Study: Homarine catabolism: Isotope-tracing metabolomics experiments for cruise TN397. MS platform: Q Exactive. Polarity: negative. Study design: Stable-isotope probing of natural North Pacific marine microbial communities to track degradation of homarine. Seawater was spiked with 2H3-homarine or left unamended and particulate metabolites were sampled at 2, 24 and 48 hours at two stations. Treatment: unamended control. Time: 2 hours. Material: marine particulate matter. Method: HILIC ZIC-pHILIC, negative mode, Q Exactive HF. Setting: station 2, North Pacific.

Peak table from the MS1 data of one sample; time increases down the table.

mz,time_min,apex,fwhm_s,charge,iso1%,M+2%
239.106,5.58,9.6e4,53,-,-,-
211.073,5.58,9.6e4,25,-,-,-
143.035,5.58,8.6e4,15,-,-,-
199.073,5.58,8.5e4,15,-,-,-
170.046,5.58,8.4e4,7,-,-,-
96.019,5.58,7.5e4,27,-,-,-
68.024,5.61,8.8e4,35,-,-,-
268.946,5.61,7.9e4,22,-,-,-
85.003,5.61,5.5e4,8,-,-,-
100.003,5.61,5.4e4,10,-,-,-
129.030,5.61,3.7e4,5,-,-,-
61.998,5.62,1.4e5,60,-,-,-
82.960,5.62,9.6e4,13,-,-,-
132.019,5.62,7.5e4,23,-,-,-
93.019,5.64,9.3e4,15,-,-,-
101.035,5.64,5.9e4,10,-,-,-
91.039,5.65,6.2e4,18,-,-,-
248.766,5.65,5.9e4,16,-,-,-
261.109,5.65,5.8e4,31,-,-,-
157.011,5.65,5.6e4,4,-,-,-
226.917,5.65,5.6e4,15,-,-,-
221.154,5.65,5.1e4,55,-,-,-
112.998,5.67,1.6e5,35,-,-,-
164.065,5.67,6.2e4,15,-,-,-
115.006,5.67,5.6e4,13,-,-,-
126.030,5.68,7.1e4,10,-,-,-
154.947,5.68,6.2e4,16,-,-,-
123.958,5.68,4.2e4,28,-,-,-
211.912,5.70,5.4e4,27,-,-,-
158.035,5.70,5.0e4,16,-,-,-
210.059,5.73,2.1e5,25,-,-,-
61.036,5.73,1.2e5,19,-,-,-
199.170,5.73,5.4e4,24,-,-,-
95.983,5.73,4.6e4,5,-,-,-
142.040,5.74,9.8e4,110,-,-,-
134.059,5.74,8.4e4,25,-,-,-
150.030,5.74,5.0e4,5,-,-,-
131.043,5.74,4.0e4,8,-,-,-
117.055,5.74,3.9e4,5,-,-,-
228.070,5.76,5.8e4,15,-,-,-
77.968,5.76,5.3e4,51,-,-,-
306.069,5.76,5.1e4,7,-,-,-
132.039,5.76,4.6e4,8,-,-,-
325.185,5.76,3.8e4,8,-,-,-
96.984,5.77,1.2e5,7,-,-,-
235.953,5.77,5.2e4,20,-,-,-
135.970,5.79,9.2e4,47,-,-,-
139.937,5.79,6.6e4,16,-,-,-
214.080,5.81,1.1e5,17,-,-,-
239.113,5.81,4.3e4,14,-,-,-
61.027,5.84,7.6e4,6,-,-,-
154.061,5.84,7.1e4,7,-,-,-
99.055,5.84,6.5e4,19,-,-,-
134.054,5.84,4.7e4,9,-,-,-
80.011,5.85,5.4e4,6,-,-,-
151.051,5.85,4.1e4,11,-,-,-
125.035,5.87,2.6e5,4,-,-,-
98.035,5.87,2.1e5,6,-,-,-
94.040,5.87,1.6e5,8,-,-,-
152.046,5.87,1.5e5,6,-,-,-
94.003,5.87,1.3e5,5,-,-,-
179.057,5.87,9.7e4,7,-,-,-
178.062,5.87,7.6e4,12,-,-,-
193.073,5.87,7.2e4,10,-,-,-
100.003,5.87,6.1e4,11,-,-,-
164.057,5.87,5.8e4,16,-,-,-
126.066,5.87,5.6e4,7,-,-,-
112.014,5.87,5.6e4,14,-,-,-
137.071,5.87,5.5e4,28,-,-,-
230.105,5.87,5.5e4,5,-,-,-
123.030,5.87,4.8e4,9,-,-,-
97.003,5.87,4.7e4,6,-,-,-
108.045,5.87,4.3e4,9,-,-,-
99.008,5.87,4.0e4,7,-,-,-
138.066,5.88,3.4e5,19,-,-,-
67.029,5.88,3.2e5,18,-,-,-
117.045,5.88,6.5e4,16,-,-,-
157.011,5.88,5.5e4,7,-,-,-
116.933,5.88,5.0e4,15,-,-,-
61.001,5.90,3.7e5,6,-,-,-
226.915,5.90,4.0e4,23,-,-,-
227.202,5.91,5.7e4,15,-,-,-
293.176,5.93,7.2e4,106,-,-,-
132.019,5.94,5.6e4,9,-,-,-
96.044,5.94,5.5e4,12,-,-,-
158.046,5.96,1.6e5,10,-,-,-
101.023,5.96,1.1e5,89,-,-,-
117.020,5.96,9.1e4,18,-,-,-
169.051,5.96,7.4e4,14,-,-,-
155.035,5.96,6.6e4,25,-,-,-
146.054,5.96,6.2e4,10,-,-,-
143.035,5.96,5.4e4,23,-,-,-
170.047,5.96,5.0e4,16,-,-,-
115.075,5.97,3.5e5,165,-,-,-
137.940,5.97,3.3e5,291,-,-,-
152.001,5.97,8.5e4,22,-,-,-
211.073,5.97,6.7e4,20,-,-,-
235.953,5.99,5.6e4,8,-,-,-
96.019,5.99,4.1e4,14,-,-,-
61.027,6.00,1.2e5,34,-,-,-
